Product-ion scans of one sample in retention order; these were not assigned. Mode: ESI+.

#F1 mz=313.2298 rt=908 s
'313.2318' '100',
'311.1335' '6',
'281.2393' '6',
'272.2566' '5',
'265.9032' '5',
'241.0506' '5',
'178.0835' '5',
'177.9906' '8',
'145.0963' '5',
'108.0538' '7'

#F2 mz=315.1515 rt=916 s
'313.3172' '19',
'313.2347' '100',
'298.1139' '15',
'287.1038' '18',
'270.9933' '16',
'225.0437' '15',
'189.0095' '16',
'173.9534' '15',
'171.0034' '22',
'151.0368' '14',
'117.9878' '15',
'109.1031' '16',
'102.9715' '24',
'98.9024' '17'

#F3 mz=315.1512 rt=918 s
'315.1554' '100',
'313.2327' '40',
'294.8891' '6',
'280.3352' '6',
'276.8835' '7',
'270.1978' '8',
'268.2645' '6',
'252.0195' '7',
'228.0756' '7',
'195.0374' '6',
'189.0134' '11',
'171.0099' '7',
'130.9834' '7',
'127.1037' '6'

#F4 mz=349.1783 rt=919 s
'349.1829' '100',
'337.6589' '10',
'329.1115' '7',
'266.2438' '9',
'251.1324' '8',
'250.1744' '8',
'249.1460' '7',
'223.0952' '7',
'208.8868' '9',
'205.9886' '8',
'189.9536' '7',
'177.0861' '7',
'136.0311' '7',
'119.0843' '9'

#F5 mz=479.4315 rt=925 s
'479.4366' '100',
'462.4299' '12',
'461.4237' '14',
'429.8855' '4',
'423.3767' '5',
'422.3706' '6',
'421.3638' '10',
'339.6704' '4',
'322.3189' '7',
'321.3698' '4',
'321.3277' '9',
'292.1785' '4',
'185.9103' '5',
'173.1488' '4'

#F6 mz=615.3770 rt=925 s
'615.3859' '100',
'602.4521' '7',
'571.2969' '9',
'544.3338' '6',
'501.6798' '7',
'421.4837' '7',
'395.1638' '9',
'288.9317' '8',
'283.2022' '9',
'203.0515' '8',
'173.0860' '10',
'159.1140' '8',
'138.0515' '9',
'123.9419' '8'

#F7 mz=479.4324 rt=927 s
'479.4387' '100',
'463.4170' '10',
'462.4319' '14',
'461.4220' '46',
'449.7181' '9',
'434.1229' '9',
'421.3548' '9',
'321.3224' '21',
'225.1301' '14',
'173.1510' '8',
'152.1566' '8',
'135.0855' '10',
'129.9897' '11',
'125.1028' '9'

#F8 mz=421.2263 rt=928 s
'419.2381' '53',
'411.8377' '61',
'368.3110' '57',
'351.1921' '85',
'321.1397' '100',
'320.3172' '89',
'265.9578' '62',
'233.2321' '53',
'233.2017' '64',
'221.0490' '62',
'194.2402' '74',
'183.0308' '64',
'136.8610' '54',
'135.1156' '57'

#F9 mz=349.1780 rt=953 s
'349.1817' '100',
'339.2332' '7',
'339.1489' '6',
'335.1835' '6',
'294.0247' '6',
'267.7559' '8',
'243.0605' '6',
'236.0248' '7',
'231.0941' '8',
'207.0296' '5',
'179.1073' '5',
'165.0632' '5',
'163.9629' '5',
'123.0789' '9'

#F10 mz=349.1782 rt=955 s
'349.1822' '100',
'325.0944' '4',
'311.1439' '6',
'292.7568' '4',
'291.0590' '4',
'289.9370' '4',
'275.2531' '6',
'267.8376' '4',
'263.1708' '4',
'203.1534' '6',
'185.0075' '4',
'149.0207' '5',
'107.0794' '5',
'96.9133' '6'

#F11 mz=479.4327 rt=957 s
'477.4073' '32',
'463.4252' '29',
'463.3739' '27',
'462.4264' '75',
'461.4261' '100',
'438.9949' '23',
'423.3567' '29',
'421.3539' '48',
'341.3594' '23',
'322.3298' '35',
'321.3302' '41',
'275.9139' '23',
'225.1355' '37',
'173.0333' '22'

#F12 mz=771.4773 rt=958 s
'771.4855' '100',
'679.8098' '7',
'582.2707' '8',
'568.2552' '8',
'509.4028' '8',
'496.2326' '7',
'491.3057' '11',
'464.1409' '8',
'423.0902' '8',
'339.2957' '7',
'274.1841' '8',
'245.1908' '8',
'151.0710' '7',
'141.0206' '9'

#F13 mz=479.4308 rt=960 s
'477.4076' '18',
'477.3617' '21',
'476.2840' '14',
'463.4232' '16',
'462.7531' '13',
'462.4365' '44',
'461.4265' '100',
'441.2989' '15',
'422.3630' '18',
'421.3524' '19',
'409.6763' '13',
'371.2511' '14',
'367.1133' '13',
'173.0793' '15'

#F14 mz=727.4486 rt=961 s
'727.4540' '100',
'719.3992' '5',
'708.0097' '4',
'700.1723' '4',
'661.1991' '4',
'480.7262' '4',
'434.3651' '4',
'389.2186' '4',
'301.1379' '13',
'280.9250' '4',
'173.0724' '4',
'158.9641' '4',
'151.0708' '4',
'109.0614' '4'

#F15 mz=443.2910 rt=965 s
'443.2972' '100',
'441.7771' '8',
'441.2971' '28',
'440.2598' '7',
'431.4507' '6',
'430.1123' '6',
'427.3438' '8',
'425.3059' '8',
'352.4186' '7',
'327.0355' '7',
'299.1703' '7',
'225.1276' '6',
'221.9583' '7',
'125.1279' '6'

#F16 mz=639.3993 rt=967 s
'639.4056' '100',
'637.4905' '7',
'607.3810' '6',
'554.4999' '5',
'541.0979' '5',
'514.2845' '5',
'501.7550' '5',
'357.8671' '4',
'274.1353' '4',
'273.8286' '5',
'211.0124' '5',
'200.0971' '4',
'183.1065' '5',
'153.0740' '5'

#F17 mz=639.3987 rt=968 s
'639.4082' '100',
'637.4771' '9',
'626.4078' '3',
'606.3806' '3',
'575.5906' '3',
'483.9048' '3',
'419.2265' '3',
'373.2402' '3',
'246.8174' '3',
'202.0485' '3',
'171.1146' '3',
'163.1105' '3',
'156.0805' '3',
'142.0579' '3'

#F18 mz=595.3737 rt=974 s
'595.3813' '100',
'572.1772' '4',
'570.5501' '3',
'510.2553' '3',
'469.2412' '3',
'376.2034' '3',
'342.2209' '3',
'330.2866' '3',
'313.2754' '3',
'286.2752' '3',
'259.1217' '3',
'224.2446' '3',
'173.0728' '3',
'171.0677' '3'

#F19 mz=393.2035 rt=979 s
'393.2070' '100',
'391.2955' '13',
'376.3721' '9',
'376.3011' '11',
'375.2947' '25',
'345.2345' '10',
'283.8179' '10',
'265.1111' '9',
'219.1201' '9',
'195.1205' '9',
'181.0274' '10',
'180.0967' '9',
'163.0466' '11',
'82.0556' '9'

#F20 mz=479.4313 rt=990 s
'479.4373' '100',
'477.4224' '5',
'477.2756' '5',
'463.4389' '6',
'462.4270' '22',
'461.4291' '28',
'423.3722' '6',
'422.3568' '6',
'421.3594' '9',
'410.9055' '5',
'321.3277' '5',
'260.9056' '5',
'225.1431' '6',
'125.1023' '4'

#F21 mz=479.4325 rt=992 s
'479.4368' '100',
'464.4189' '4',
'463.4221' '4',
'462.4300' '10',
'461.4266' '22',
'423.3579' '3',
'422.3628' '8',
'421.3568' '5',
'357.7382' '3',
'322.3241' '3',
'227.1439' '5',
'225.1417' '14',
'125.1061' '7',
'117.0728' '4'

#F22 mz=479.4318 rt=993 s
'479.4374' '100',
'477.2689' '9',
'463.4296' '6',
'462.4318' '8',
'461.4247' '42',
'436.3672' '4',
'423.3686' '8',
'421.3609' '11',
'400.2313' '6',
'377.9226' '4',
'320.2711' '4',
'249.2654' '4',
'225.1425' '5',
'125.1055' '8'

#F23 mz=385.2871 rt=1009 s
'385.2924' '100',
'371.2238' '11',
'347.2979' '13',
'345.2350' '10',
'342.9828' '10',
'329.2385' '25',
'329.1512' '12',
'324.1510' '11',
'262.2415' '10',
'223.1457' '12',
'184.9992' '11',
'172.0711' '9',
'151.1052' '10',
'147.1097' '10'

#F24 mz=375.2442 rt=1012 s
'375.2491' '100',
'366.3807' '6',
'309.1995' '12',
'305.1653' '9',
'298.2614' '6',
'284.2642' '6',
'277.1414' '6',
'266.0292' '6',
'258.9352' '8',
'253.1878' '6',
'252.1866' '11',
'217.0901' '6',
'207.1125' '6',
'169.0945' '6'

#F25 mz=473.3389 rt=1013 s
'473.3441' '100',
'471.2686' '9',
'457.3434' '10',
'448.0494' '8',
'439.3530' '9',
'395.2259' '9',
'391.0054' '8',
'361.2632' '8',
'315.1551' '8',
'208.2538' '8',
'200.9830' '8',
'184.0852' '8',
'180.9740' '13',
'180.1048' '8'

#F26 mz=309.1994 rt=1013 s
'309.2026' '100',
'307.1603' '4',
'290.0723' '4',
'268.0524' '3',
'260.2469' '4',
'235.2060' '3',
'232.1786' '3',
'221.1462' '4',
'217.0365' '3',
'180.2011' '4',
'166.0542' '3',
'151.0397' '7',
'149.0212' '5',
'142.8226' '4'

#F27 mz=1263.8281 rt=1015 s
'1016.2687' '27',
'1015.2595' '11',
'521.1344' '14',
'520.1252' '34',
'519.1237' '100',
'371.1581' '10',
'356.0826' '17',
'355.0774' '10',
'338.0681' '15',
'337.0619' '48',
'189.0409' '15',
'188.0373' '19',
'187.0377' '75',
'165.0529' '34'

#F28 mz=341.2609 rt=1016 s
'341.2629' '100',
'309.2987' '10',
'289.3431' '8',
'285.1803' '8',
'242.9822' '8',
'240.1732' '6',
'212.0739' '6',
'210.0152' '6',
'183.1758' '8',
'169.0139' '7',
'164.0619' '8',
'149.0760' '6',
'93.0991' '9',
'81.0203' '6'

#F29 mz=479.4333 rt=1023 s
'479.4386' '100',
'477.4271' '10',
'477.3242' '17',
'462.4335' '9',
'461.4312' '22',
'423.3749' '18',
'421.3490' '11',
'321.3250' '10',
'311.2286' '8',
'225.1363' '8',
'205.1500' '9',
'175.0739' '8',
'163.1539' '8',
'125.1045' '8'

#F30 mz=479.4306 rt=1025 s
'479.4336' '100',
'477.4545' '16',
'477.4420' '13',
'477.3176' '23',
'463.4513' '13',
'462.4243' '15',
'461.4285' '28',
'459.4461' '13',
'458.4349' '13',
'422.3631' '14',
'321.3306' '16',
'235.9273' '12',
'225.1390' '11',
'125.1078' '12'

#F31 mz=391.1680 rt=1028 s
'391.1732' '100',
'389.2596' '36',
'374.3012' '19',
'361.2098' '17',
'349.0279' '20',
'333.0837' '17',
'328.1294' '17',
'262.1636' '17',
'226.9491' '17',
'178.1201' '32',
'177.9820' '20',
'166.0669' '23',
'155.0251' '19',
'108.8847' '24'

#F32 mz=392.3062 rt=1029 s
'392.3115' '100',
'389.7417' '31',
'374.3028' '33',
'372.0146' '23',
'341.0286' '25',
'276.1923' '45',
'250.1774' '23',
'239.1759' '23',
'239.1358' '22',
'194.8263' '25',
'192.0994' '25',
'188.9976' '24',
'136.0781' '24',
'112.9705' '25'

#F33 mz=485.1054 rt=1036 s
'485.1126' '100',
'483.3058' '12',
'482.2838' '12',
'465.2818' '7',
'447.3813' '8',
'447.3491' '6',
'441.2784' '7',
'398.7514' '7',
'349.1399' '8',
'329.0245' '7',
'271.1176' '8',
'258.8871' '7',
'246.1264' '6',
'150.0842' '7'

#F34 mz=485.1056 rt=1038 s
'485.1122' '100',
'483.3175' '7',
'481.7141' '4',
'480.7623' '5',
'466.3955' '4',
'377.0995' '4',
'355.9797' '4',
'320.9202' '5',
'312.0998' '5',
'292.3111' '4',
'163.1462' '4',
'149.1399' '4',
'149.0962' '4',
'142.0770' '5'

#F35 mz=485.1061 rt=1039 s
'483.3662' '76',
'482.3236' '90',
'438.1284' '76',
'434.9139' '100',
'415.2669' '88',
'411.9639' '78',
'375.1579' '75',
'283.0446' '81',
'277.8915' '86',
'158.9684' '90',
'149.0864' '76',
'136.1010' '86',
'129.9877' '78',
'94.8786' '73'

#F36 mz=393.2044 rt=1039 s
'393.2084' '100',
'391.3112' '7',
'391.1618' '6',
'390.2530' '7',
'365.1939' '6',
'355.2253' '7',
'342.2870' '6',
'286.8678' '6',
'256.9634' '6',
'220.0380' '7',
'176.9671' '6',
'157.1018' '6',
'149.0233' '7',
'119.0780' '7'

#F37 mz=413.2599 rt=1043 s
'411.3248' '81',
'411.2604' '69',
'411.1800' '95',
'371.1611' '100',
'337.2662' '65',
'329.2447' '69',
'317.2746' '74',
'301.1444' '96',
'300.2800' '68',
'283.1877' '64',
'192.1825' '96',
'173.1331' '73',
'173.0763' '83',
'117.0689' '66'

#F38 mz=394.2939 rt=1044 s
'305.1903' '62',
'298.2211' '63',
'273.2265' '67',
'269.2013' '63',
'249.3131' '55',
'228.0970' '63',
'211.1312' '56',
'176.2055' '54',
'169.0976' '58',
'159.1166' '58',
'149.0224' '100',
'148.8630' '56',
'119.0846' '60',
'64.0096' '60'

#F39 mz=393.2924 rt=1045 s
'393.2978' '100',
'391.2309' '6',
'390.2910' '4',
'378.3679' '5',
'355.2422' '4',
'350.2905' '5',
'346.2270' '4',
'337.8382' '5',
'301.8440' '5',
'292.2019' '5',
'260.2760' '5',
'226.9527' '5',
'149.0255' '13',
'125.0966' '5'

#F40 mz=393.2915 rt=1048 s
'393.2966' '100',
'375.3027' '3',
'362.3391' '2',
'360.1451' '2',
'292.2327' '1',
'281.1674' '2',
'263.0128' '2',
'251.1137' '2',
'210.8766' '2',
'198.9681' '2',
'167.9993' '1',
'167.0368' '2',
'149.0226' '8',
'87.9510' '2'

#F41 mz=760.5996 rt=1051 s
'760.6078' '14',
'758.5933' '13',
'569.1899' '6',
'558.0903' '6',
'499.3839' '9',
'480.3611' '8',
'395.3059' '14',
'394.2960' '33',
'393.2960' '100',
'391.2830' '6',
'345.3864' '6',
'239.7546' '6',
'226.9422' '6',
'184.0723' '9'

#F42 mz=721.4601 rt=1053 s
'721.4670' '100',
'718.5933' '11',
'715.8216' '8',
'602.8168' '8',
'577.5060' '7',
'566.3963' '8',
'515.8917' '8',
'460.3662' '8',
'393.3170' '9',
'351.2853' '7',
'321.3046' '7',
'311.2698' '9',
'297.2208' '7',
'233.2199' '10'

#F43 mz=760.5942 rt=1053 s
'760.5965' '12',
'758.5877' '5',
'671.5173' '3',
'498.3779' '7',
'480.3946' '3',
'395.3011' '5',
'394.2925' '19',
'393.2958' '100',
'393.2362' '4',
'371.3194' '3',
'319.1853' '3',
'281.1919' '3',
'236.1468' '4',
'164.0050' '5'

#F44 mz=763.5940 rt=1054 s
'763.5990' '4',
'761.6207' '6',
'760.6096' '10',
'498.3816' '5',
'396.3079' '5',
'395.3065' '5',
'394.3022' '27',
'393.3508' '3',
'393.2973' '100',
'393.0260' '3',
'311.3409' '3',
'281.1693' '3',
'237.1642' '3',
'236.1479' '3'

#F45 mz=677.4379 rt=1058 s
'677.4424' '100',
'675.5334' '10',
'601.3076' '13',
'535.4849' '14',
'473.1309' '10',
'447.3448' '11',
'429.3603' '11',
'401.9333' '10',
'393.2959' '26',
'324.2260' '9',
'311.2454' '15',
'226.9584' '14',
'184.0689' '11',
'158.9621' '9'

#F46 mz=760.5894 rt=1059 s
'760.5999' '29',
'758.5811' '9',
'757.5382' '13',
'671.5236' '10',
'499.3690' '10',
'498.3741' '26',
'496.3473' '8',
'394.2965' '47',
'393.2948' '100',
'391.8421' '10',
'329.2615' '14',
'266.0779' '8',
'194.9954' '9',
'125.0029' '9'

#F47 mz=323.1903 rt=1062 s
'323.1928' '100',
'321.2348' '9',
'321.1331' '9',
'303.2887' '11',
'290.0038' '10',
'289.2078' '8',
'288.2203' '8',
'285.0998' '8',
'235.0132' '9',
'194.1871' '12',
'177.1200' '8',
'173.0668' '8',
'149.1295' '8',
'115.9662' '7'

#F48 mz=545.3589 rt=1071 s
'545.3633' '100',
'543.1100' '20',
'542.1425' '9',
'529.4509' '9',
'507.3849' '12',
'502.2665' '9',
'500.3814' '10',
'496.4756' '10',
'484.2583' '9',
'338.2729' '12',
'327.8556' '9',
'281.1349' '8',
'211.1680' '9',
'184.8906' '9'

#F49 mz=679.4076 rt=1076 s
'679.4150' '100',
'677.4425' '21',
'649.2131' '9',
'637.2563' '9',
'566.4308' '9',
'489.2968' '11',
'379.2322' '10',
'349.2858' '9',
'329.2637' '10',
'226.9446' '11',
'217.0809' '10',
'203.1847' '9',
'116.0739' '10',
'114.0542' '9'

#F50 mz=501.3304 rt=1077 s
'499.4117' '45',
'455.3325' '34',
'441.2793' '36',
'437.2250' '34',
'326.2512' '38',
'311.2038' '34',
'301.2187' '31',
'292.2055' '38',
'269.1391' '39',
'229.2043' '34',
'226.9501' '100',
'173.0826' '44',
'89.0238' '56',
'53.0373' '34'

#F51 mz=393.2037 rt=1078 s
'393.2078' '100',
'391.2004' '14',
'391.1729' '7',
'378.3348' '8',
'320.2532' '8',
'311.2271' '19',
'270.2009' '7',
'225.1630' '8',
'211.1381' '9',
'177.1681' '7',
'135.1133' '8',
'129.0656' '7',
'125.1309' '8',
'123.1209' '9'

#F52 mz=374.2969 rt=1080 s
'374.2973' '74',
'357.0645' '22',
'305.1571' '37',
'301.1727' '21',
'272.7879' '21',
'255.2298' '22',
'237.1618' '29',
'173.1324' '21',
'159.1145' '75',
'157.0995' '100',
'149.1102' '32',
'133.1032' '28',
'121.0983' '22',
'66.9794' '27'

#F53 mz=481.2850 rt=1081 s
'481.2909' '100',
'479.5158' '8',
'479.4364' '72',
'479.2657' '10',
'462.4305' '15',
'461.4255' '24',
'454.9547' '8',
'423.3594' '16',
'422.3822' '8',
'421.3614' '13',
'421.0701' '9',
'355.2204' '17',
'321.3218' '11',
'116.9588' '8'

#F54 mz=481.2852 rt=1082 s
'481.2914' '100',
'479.4377' '24',
'479.2808' '3',
'463.4213' '3',
'462.4337' '2',
'461.4279' '4',
'442.3126' '2',
'441.2918' '3',
'421.3592' '3',
'363.2338' '2',
'357.2270' '2',
'355.2239' '8',
'330.2394' '2',
'226.1470' '2'

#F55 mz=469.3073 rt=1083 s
'469.3124' '100',
'467.7946' '4',
'467.5481' '4',
'467.3587' '4',
'467.2895' '11',
'427.9272' '4',
'382.6934' '4',
'378.2017' '4',
'373.6788' '4',
'325.2067' '4',
'226.0572' '4',
'221.1998' '4',
'205.1897' '4',
'110.0992' '4'

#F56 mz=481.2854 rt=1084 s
'481.2882' '100',
'479.4366' '33',
'479.3197' '8',
'479.2651' '6',
'462.4247' '16',
'461.4196' '19',
'445.6751' '6',
'421.3607' '8',
'356.2356' '7',
'355.2254' '21',
'321.3301' '8',
'256.2518' '6',
'225.1401' '11',
'118.9474' '6'

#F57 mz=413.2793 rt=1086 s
'413.2841' '100',
'411.2956' '10',
'394.3123' '11',
'377.3188' '9',
'372.1694' '13',
'371.1643' '10',
'353.2574' '10',
'349.1869' '17',
'301.1903' '10',
'299.2659' '11',
'247.2393' '11',
'215.1754' '18',
'105.0662' '10',
'103.0501' '9'

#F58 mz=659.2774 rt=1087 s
'659.2825' '100',
'656.4908' '21',
'528.3575' '11',
'519.9866' '9',
'497.2525' '10',
'491.4509' '9',
'465.2175' '10',
'377.3267' '10',
'285.2685' '9',
'254.9504' '9',
'252.8728' '15',
'195.2151' '9',
'184.8866' '10',
'173.0742' '15'

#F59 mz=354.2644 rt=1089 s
'354.2629' '100',
'351.1809' '29',
'350.0144' '30',
'346.8416' '28',
'335.2927' '32',
'315.1604' '24',
'315.0950' '28',
'313.2957' '25',
'265.2534' '34',
'264.1982' '32',
'254.0169' '26',
'202.9942' '25',
'175.9778' '31',
'108.1156' '24'

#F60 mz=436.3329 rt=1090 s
'436.3387' '100',
'398.3766' '2',
'389.1844' '2',
'359.3526' '2',
'358.3534' '2',
'357.3556' '8',
'301.2884' '2',
'296.0766' '2',
'280.1790' '2',
'201.0230' '2',
'197.2258' '2',
'171.1406' '2',
'167.0127' '2',
'154.0582' '2'

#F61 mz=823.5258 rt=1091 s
'821.2299' '65',
'819.5605' '64',
'791.9334' '71',
'767.0504' '73',
'421.3597' '61',
'407.2726' '75',
'393.1748' '68',
'387.2459' '64',
'382.1553' '60',
'349.1695' '59',
'325.2158' '100',
'277.1016' '69',
'184.0719' '59',
'139.1124' '69'

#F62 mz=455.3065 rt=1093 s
'455.3105' '100',
'453.2596' '16',
'452.3065' '12',
'437.3349' '10',
'413.2716' '12',
'395.2446' '9',
'375.0017' '9',
'353.3241' '10',
'333.2409' '13',
'312.1650' '10',
'308.2389' '9',
'277.8270' '10',
'193.1925' '10',
'173.0797' '10'

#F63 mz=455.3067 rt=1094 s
'455.3108' '100',
'453.4316' '6',
'453.3225' '7',
'453.2889' '9',
'453.2460' '6',
'452.8088' '6',
'452.2939' '7',
'397.3179' '6',
'371.1584' '8',
'280.0683' '6',
'252.8699' '6',
'206.1998' '6',
'145.1056' '6',
'93.0705' '8'

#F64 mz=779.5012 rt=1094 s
'779.5108' '100',
'776.5718' '7',
'775.5417' '8',
'715.4437' '7',
'697.5363' '6',
'695.5273' '7',
'623.4514' '7',
'498.3804' '6',
'493.3544' '7',
'441.2784' '7',
'349.2329' '7',
'281.0485' '7',
'120.1487' '7',
'115.0338' '7'

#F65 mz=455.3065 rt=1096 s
'455.3116' '100',
'453.7918' '7',
'453.3108' '6',
'452.7921' '13',
'452.3230' '7',
'439.4659' '7',
'437.3351' '6',
'411.3210' '7',
'401.2395' '8',
'385.9939' '8',
'382.2841' '6',
'323.2343' '8',
'191.1404' '6',
'78.1020' '8'

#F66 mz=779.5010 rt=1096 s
'779.5098' '100',
'777.5500' '14',
'695.5429' '13',
'514.4102' '10',
'481.2460' '9',
'341.1716' '10',
'325.2213' '9',
'324.2226' '10',
'294.9373' '17',
'281.9736' '9',
'226.9503' '23',
'217.1020' '15',
'184.0691' '14',
'143.0987' '10'

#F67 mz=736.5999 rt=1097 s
'734.4889' '23',
'696.4916' '21',
'672.4043' '27',
'548.4515' '19',
'498.3804' '30',
'481.3699' '33',
'475.3909' '28',
'474.3775' '100',
'456.3686' '27',
'405.2246' '25',
'325.2180' '19',
'301.1286' '19',
'236.1496' '46',
'226.9504' '27'

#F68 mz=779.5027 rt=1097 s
'779.5116' '100',
'776.8729' '8',
'759.6006' '9',
'683.4940' '11',
'599.5139' '9',
'499.3947' '14',
'392.9822' '9',
'375.9328' '8',
'263.2354' '9',
'262.0838' '10',
'226.9537' '9',
'223.1369' '8',
'184.0750' '16',
'154.8793' '10'

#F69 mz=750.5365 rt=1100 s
'750.5475' '100',
'748.4994' '10',
'747.5175' '11',
'734.5930' '10',
'686.4525' '17',
'652.7994' '11',
'640.3343' '14',
'494.0462' '8',
'430.9176' '8',
'313.2723' '8',
'306.1688' '8',
'305.1700' '11',
'301.2123' '8',
'117.9298' '8'

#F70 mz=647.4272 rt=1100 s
'647.4326' '100',
'645.8258' '12',
'645.3656' '10',
'644.3850' '11',
'605.2308' '10',
'447.9236' '11',
'314.8137' '10',
'306.2942' '12',
'293.8312' '10',
'242.1065' '11',
'211.1516' '12',
'142.0368' '10',
'135.0097' '9',
'129.9857' '19'

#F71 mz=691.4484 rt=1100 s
'687.5387' '76',
'687.4431' '100',
'586.5355' '66',
'491.4263' '66',
'382.2270' '83',
'362.9159' '68',
'332.8058' '92',
'273.2004' '100',
'269.8649' '77',
'257.0309' '68',
'240.9898' '72',
'216.9141' '73',
'130.0878' '73',
'123.1191' '76'

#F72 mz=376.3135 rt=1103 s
'376.3176' '100',
'373.2018' '6',
'355.3113' '7',
'315.1476' '7',
'291.3554' '7',
'242.9274' '6',
'222.0798' '6',
'200.8874' '9',
'162.0699' '6',
'159.1114' '6',
'157.0967' '7',
'154.1890' '7',
'125.1278' '7'

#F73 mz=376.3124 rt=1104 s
'374.2912' '74',
'362.3243' '78',
'353.7078' '78',
'338.1864' '91',
'336.3186' '80',
'335.2390' '78',
'335.1479' '67',
'306.1545' '68',
'282.2852' '100',
'242.9307' '96',
'215.8394' '81',
'187.0464' '81',
'173.0231' '78',
'125.9933' '78'

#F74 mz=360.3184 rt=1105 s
'360.3212' '100',
'358.3501' '7',
'357.2390' '7',
'312.6875' '8',
'266.2677' '6',
'237.0049' '6',
'226.9494' '13',
'191.1354' '7',
'178.1607' '6',
'158.9634' '13',
'108.0890' '8'

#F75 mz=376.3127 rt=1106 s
'376.3183' '100',
'374.2106' '6',
'359.3717' '7',
'357.1414' '5',
'309.2166' '5',
'291.8726' '5',
'244.0676' '5',
'209.2211' '6',
'208.9851' '4',
'195.1101' '5',
'191.1740' '7',
'173.0704' '5',
'154.0757' '5',
'111.0831' '4'

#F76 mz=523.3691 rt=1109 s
'523.3733' '100',
'520.4087' '8',
'517.7413' '10',
'463.3420' '19',
'455.3010' '9',
'452.3548' '8',
'423.3716' '8',
'365.3179' '8',
'357.1357' '9',
'337.2753' '8',
'316.9378' '9',
'258.1506' '8',
'184.8850' '8',
'161.0927' '8'

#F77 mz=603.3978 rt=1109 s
'603.4024' '100',
'601.3638' '11',
'557.4216' '10',
'463.0211' '9',
'455.2762' '9',
'261.0592' '9',
'206.0880' '10',
'173.0772' '26',
'168.0166' '11',
'165.0245' '9',
'162.9930' '10',
'158.9664' '25',
'104.1317' '11',
'51.9814' '10'

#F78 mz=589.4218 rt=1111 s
'589.4256' '100',
'587.5472' '12',
'576.0334' '10',
'568.1784' '11',
'554.8596' '11',
'418.8426' '11',
'256.0829' '10',
'221.0512' '11',
'218.1166' '10',
'217.1031' '26',
'202.9034' '10',
'173.0775' '11',
'158.9629' '13',
'131.9714' '10'

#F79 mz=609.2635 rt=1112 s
'609.2709' '100',
'592.2629' '11',
'560.2361' '19',
'559.2327' '22',
'549.2499' '11',
'541.2287' '10',
'532.2393' '10',
'531.2346' '19',
'521.2324' '12',
'515.2337' '12',
'486.1942' '10',
'485.2360' '14',
'477.2244' '10',
'173.0812' '11'

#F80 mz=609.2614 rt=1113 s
'609.2697' '100',
'605.4970' '4',
'591.2597' '7',
'578.2481' '5',
'577.8557' '4',
'577.2482' '5',
'560.2140' '6',
'559.2437' '14',
'532.2456' '5',
'531.2345' '11',
'475.2104' '4',
'401.9351' '6',
'261.1307' '5',
'226.9531' '7'

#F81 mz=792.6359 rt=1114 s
'789.8994' '11',
'788.8902' '12',
'702.8630' '12',
'513.3455' '13',
'457.3225' '13',
'456.3170' '27',
'456.2752' '13',
'455.3078' '100',
'441.9731' '12',
'360.3195' '15',
'329.1743' '11',
'315.1518' '12',
'243.9426' '21',
'184.0718' '17'

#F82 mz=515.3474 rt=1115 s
'515.3547' '100',
'513.3398' '11',
'472.2935' '9',
'454.4496' '10',
'451.1715' '8',
'447.3620' '9',
'426.8485' '10',
'426.2401' '8',
'406.3228' '8',
'313.1797' '8',
'239.0741' '8',
'226.9501' '10',
'163.1433' '9',
'135.0324' '10'

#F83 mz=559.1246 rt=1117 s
'559.1317' '100',
'557.4488' '1',
'557.3932' '2',
'556.8499' '1',
'555.3655' '1',
'517.3578' '1',
'505.6810' '1',
'449.3639' '1',
'447.1936' '1',
'439.2699' '1',
'300.2655' '1',
'293.2164' '1',
'235.2976' '1',
'226.9545' '1'

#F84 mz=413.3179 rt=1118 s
'386.3499' '62',
'372.1700' '100',
'371.1816' '80',
'371.1528' '62',
'349.1847' '68',
'345.1906' '60',
'329.3064' '74',
'315.1482' '62',
'305.2247' '62',
'233.0195' '68',
'181.1026' '58',
'173.1294' '62',
'139.8154' '82',
'95.0821' '66'

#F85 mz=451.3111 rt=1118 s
'451.3145' '100',
'449.3986' '14',
'449.3097' '12',
'437.3198' '9',
'435.3698' '12',
'409.2448' '10',
'386.2364' '10',
'324.2334' '9',
'287.1644' '11',
'250.9588' '10',
'211.1047' '9',
'206.1485' '11',
'195.0901' '10',
'187.0678' '10'

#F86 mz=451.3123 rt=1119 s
'451.3148' '100',
'424.7818' '7',
'386.1613' '7',
'325.2514' '7',
'324.2440' '8',
'287.1402' '8',
'245.2245' '7',
'213.7731' '9',
'162.8051' '8',
'150.0653' '8',
'149.0543' '8',
'135.1154' '8',
'125.0384' '7',
'77.8733' '7'

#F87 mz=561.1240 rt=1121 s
'561.1299' '39',
'559.3779' '86',
'559.3132' '15',
'559.1296' '100',
'526.3461' '10',
'508.3202' '12',
'493.1288' '10',
'426.8029' '13',
'249.1394' '10',
'243.2527' '9',
'226.9487' '16',
'173.0775' '10',
'158.9780' '9',
'129.9897' '9'

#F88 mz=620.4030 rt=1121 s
'620.4055' '100',
'618.6250' '15',
'618.4132' '12',
'618.1243' '13',
'617.4476' '18',
'617.1388' '13',
'599.1133' '12',
'486.3413' '11',
'341.3661' '12',
'341.1676' '14',
'270.9733' '12',
'226.9489' '20',
'173.0783' '30',
'115.0892' '13'

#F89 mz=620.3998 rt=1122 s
'620.4081' '100',
'617.9271' '12',
'617.5506' '22',
'617.4854' '17',
'617.4129' '22',
'609.5447' '14',
'601.4637' '13',
'529.3962' '17',
'452.3325' '12',
'340.3417' '16',
'319.7971' '13',
'173.0788' '12',
'155.1838' '14',
'103.0784' '12'

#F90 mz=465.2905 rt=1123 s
'465.2941' '84',
'463.3701' '10',
'463.3051' '9',
'448.2898' '56',
'447.2861' '100',
'429.2747' '41',
'428.2762' '9',
'368.7159' '7',
'331.3319' '7',
'286.8337' '7',
'245.0721' '8',
'220.0316' '7',
'195.0427' '7',
'135.1156' '7'

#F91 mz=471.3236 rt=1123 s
'471.3274' '100',
'469.3638' '11',
'469.3276' '9',
'469.2845' '6',
'468.2971' '6',
'431.3141' '6',
'325.0400' '6',
'320.8516' '7',
'265.9618' '13',
'242.0993' '6',
'227.9489' '7',
'177.1229' '7',
'148.0332' '6',
'109.0988' '7'

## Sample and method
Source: Peltigera hymenina (lichen)
MS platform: maXis
Preparation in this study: Lichen surface scraped with a needle, extracted with organic solvent (50:50 acetonitrile/water), analysed by UHPLC on a C18 column with Maxis Q-TOF, positive ESI, data-dependent MS/MS.
Study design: Surface scrapes from 110 spots of a single Peltigera lichen piece were extracted and analysed by LC-MS/MS to map small molecules and assign them to the microbial producers. The runs are spatial samples of one specimen, with no treatment groups.
This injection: method: UHPLC C18, Maxis Q-TOF, positive ESI; extract: 50:50 acetonitrile/water; material: lichen surface scrape
Study: Peltigera sp Lichen Average Surface Scrape
